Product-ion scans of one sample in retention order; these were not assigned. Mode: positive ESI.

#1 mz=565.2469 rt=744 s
- pk 215.1571 41
- pk 241.2099 34
- pk 271.2216 105
- pk 279.1193 52
- pk 335.1926 146
- pk 453.1778 58
- pk 509.2260 999
- pk 547.3091 36

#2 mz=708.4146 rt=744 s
- pk 535.2988 278
- pk 578.4745 648
- pk 621.4083 759
- pk 648.3674 705
- pk 649.3888 242
- pk 655.3445 248
- pk 663.7092 386
- pk 689.4777 374
- pk 690.6351 650
- pk 691.5377 999

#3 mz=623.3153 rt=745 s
- pk 147.1167 80
- pk 148.1201 48
- pk 244.9972 87
- pk 295.1089 34
- pk 377.0910 67
- pk 378.0944 82
- pk 433.1536 385
- pk 434.1571 605
- pk 435.1598 152
- pk 623.3162 999

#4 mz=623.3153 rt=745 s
- pk 271.2198 72
- pk 272.2095 97
- pk 335.2260 82
- pk 336.1746 103
- pk 337.2205 66
- pk 434.1822 80
- pk 510.2395 195
- pk 511.2224 291
- pk 566.3412 423
- pk 567.2957 999

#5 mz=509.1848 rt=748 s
- pk 222.9836 119
- pk 241.0194 20
- pk 279.0633 78
- pk 397.0727 48
- pk 449.1298 47
- pk 453.1333 999
- pk 490.4409 25
- pk 491.3229 94

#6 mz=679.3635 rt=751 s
- pk 435.1897 137
- pk 491.3668 138
- pk 549.3844 275
- pk 591.5353 151
- pk 619.4012 383
- pk 621.4051 234
- pk 623.5373 150
- pk 633.4064 161
- pk 661.4146 999
- pk 662.5008 759

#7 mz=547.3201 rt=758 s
- pk 417.1935 272
- pk 487.2946 186
- pk 489.4191 133
- pk 501.4451 85
- pk 503.3872 83
- pk 511.4764 80
- pk 512.4018 111
- pk 528.7206 365
- pk 529.5172 999
- pk 530.3875 409

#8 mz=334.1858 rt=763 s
- pk 97.1152 348
- pk 101.1005 267
- pk 113.0261 251
- pk 115.0747 275
- pk 157.0855 198
- pk 169.1424 223
- pk 171.0928 259
- pk 299.1902 303
- pk 316.2720 912
- pk 317.1736 999

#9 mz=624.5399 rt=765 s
- pk 133.0651 54
- pk 177.0694 51
- pk 221.0596 54
- pk 273.2444 75
- pk 283.0875 33
- pk 309.1226 29
- pk 327.1803 553
- pk 467.3184 999
- pk 606.5311 44
- pk 607.4868 251

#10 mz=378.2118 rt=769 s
- pk 97.1324 359
- pk 99.0339 588
- pk 111.1266 404
- pk 113.0576 425
- pk 115.1295 581
- pk 141.1225 389
- pk 157.1384 498
- pk 248.1010 482
- pk 360.2565 788
- pk 361.2427 999

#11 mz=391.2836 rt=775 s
- pk 113.0592 400
- pk 148.9870 999
- pk 150.0136 431
- pk 167.0658 167
- pk 262.1180 151
- pk 279.1407 371
- pk 280.1323 919
- pk 357.1945 239
- pk 374.2775 479
- pk 375.1764 527

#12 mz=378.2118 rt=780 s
- pk 97.0883 365
- pk 99.0494 415
- pk 113.0509 219
- pk 115.0697 457
- pk 123.1092 260
- pk 141.1174 323
- pk 157.1175 432
- pk 248.2423 399
- pk 360.0884 999
- pk 361.2003 849

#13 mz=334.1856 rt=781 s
- pk 101.1388 407
- pk 113.0579 325
- pk 115.0546 254
- pk 157.1620 282
- pk 167.1040 258
- pk 169.1572 364
- pk 171.1279 387
- pk 274.2867 267
- pk 316.3502 740
- pk 317.1830 999

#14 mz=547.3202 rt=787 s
- pk 417.3481 231
- pk 459.3392 114
- pk 485.3979 66
- pk 487.2432 142
- pk 489.4082 116
- pk 511.3380 76
- pk 512.3573 78
- pk 528.5122 373
- pk 529.4754 999
- pk 530.3568 370

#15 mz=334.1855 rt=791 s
- pk 113.0837 235
- pk 115.1089 396
- pk 157.1399 181
- pk 169.1685 314
- pk 171.1824 299
- pk 215.2273 249
- pk 274.0834 256
- pk 299.2297 252
- pk 316.2487 832
- pk 317.1755 999

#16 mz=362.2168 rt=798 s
- pk 97.0482 121
- pk 99.0401 186
- pk 101.1374 133
- pk 113.0300 170
- pk 115.1144 102
- pk 157.0935 128
- pk 302.1728 127
- pk 344.3002 339
- pk 345.1572 999
- pk 362.2133 764

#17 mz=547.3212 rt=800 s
- pk 417.2338 261
- pk 459.1938 164
- pk 473.3059 86
- pk 487.1603 255
- pk 489.2758 185
- pk 503.2211 127
- pk 511.4000 124
- pk 528.6395 434
- pk 529.4293 999
- pk 530.2839 628

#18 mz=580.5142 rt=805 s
- pk 133.0661 45
- pk 177.1312 58
- pk 184.0726 153
- pk 221.1586 28
- pk 273.2438 55
- pk 283.1604 535
- pk 423.3449 999
- pk 562.4775 861
- pk 563.4906 227

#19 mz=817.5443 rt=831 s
- pk 282.9808 999
- pk 535.4340 215
- pk 557.4357 297
- pk 645.4153 64
- pk 687.3678 268
- pk 688.3248 73
- pk 729.4039 90
- pk 757.4597 151
- pk 799.5938 267
- pk 800.6467 123

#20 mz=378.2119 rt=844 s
- pk 95.1107 207
- pk 97.0868 375
- pk 99.0420 750
- pk 113.0609 354
- pk 115.1405 478
- pk 123.1469 306
- pk 141.1438 364
- pk 157.1196 462
- pk 360.3007 999
- pk 361.1762 805

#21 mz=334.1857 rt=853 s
- pk 97.0867 242
- pk 99.0726 215
- pk 101.0976 211
- pk 113.0733 258
- pk 115.0412 273
- pk 157.0685 163
- pk 169.1146 177
- pk 274.2888 171
- pk 316.1971 774
- pk 317.1565 999

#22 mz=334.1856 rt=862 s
- pk 96.9908 287
- pk 101.1236 257
- pk 113.0727 161
- pk 115.0730 149
- pk 149.0418 157
- pk 169.1269 217
- pk 171.1543 253
- pk 299.2018 151
- pk 316.2211 551
- pk 317.1990 999

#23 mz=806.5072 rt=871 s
- pk 241.1313 17
- pk 370.1701 117
- pk 588.3351 276
- pk 806.5131 999

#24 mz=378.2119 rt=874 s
- pk 97.0755 532
- pk 99.0682 649
- pk 101.0910 330
- pk 113.0934 385
- pk 115.0903 336
- pk 157.0702 374
- pk 248.1741 376
- pk 343.1833 251
- pk 360.2830 999
- pk 361.2049 903

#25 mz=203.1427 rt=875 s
- pk 129.0819 38
- pk 133.1169 58
- pk 143.0289 999
- pk 145.0989 128
- pk 159.1696 55
- pk 161.1436 546
- pk 162.1716 48
- pk 166.9359 42
- pk 175.1525 481
- pk 188.1749 61

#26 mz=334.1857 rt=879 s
- pk 97.0957 225
- pk 101.0901 193
- pk 113.0137 207
- pk 115.1259 265
- pk 157.1375 181
- pk 169.0979 192
- pk 171.0974 201
- pk 215.0795 238
- pk 316.1721 572
- pk 317.1294 999

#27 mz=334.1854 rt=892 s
- pk 97.0748 355
- pk 101.0764 321
- pk 109.1374 197
- pk 167.1477 237
- pk 169.0660 259
- pk 171.1895 197
- pk 215.2334 244
- pk 299.1398 224
- pk 316.2653 875
- pk 317.1769 999

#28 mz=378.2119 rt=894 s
- pk 97.0625 375
- pk 99.0315 518
- pk 113.0686 451
- pk 115.1402 271
- pk 123.0861 276
- pk 141.0885 336
- pk 157.0887 288
- pk 248.2163 342
- pk 360.2609 999
- pk 361.1647 980

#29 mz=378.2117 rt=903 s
- pk 97.0728 355
- pk 99.1227 428
- pk 111.0281 247
- pk 113.1489 231
- pk 115.1336 493
- pk 157.1370 387
- pk 248.2376 315
- pk 343.0392 259
- pk 360.2828 999
- pk 361.2481 647

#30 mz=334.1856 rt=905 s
- pk 97.0813 318
- pk 99.0271 229
- pk 101.1326 281
- pk 111.0494 237
- pk 113.1252 347
- pk 115.0377 239
- pk 171.0070 303
- pk 215.0709 307
- pk 316.2183 699
- pk 317.1424 999

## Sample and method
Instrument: LTQ Velos ETD
Study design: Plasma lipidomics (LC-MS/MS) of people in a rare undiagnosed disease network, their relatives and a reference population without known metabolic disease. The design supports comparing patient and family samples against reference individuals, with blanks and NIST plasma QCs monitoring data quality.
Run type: pooled QC
Method: LC-MS/MS lipidomics positive mode
Title: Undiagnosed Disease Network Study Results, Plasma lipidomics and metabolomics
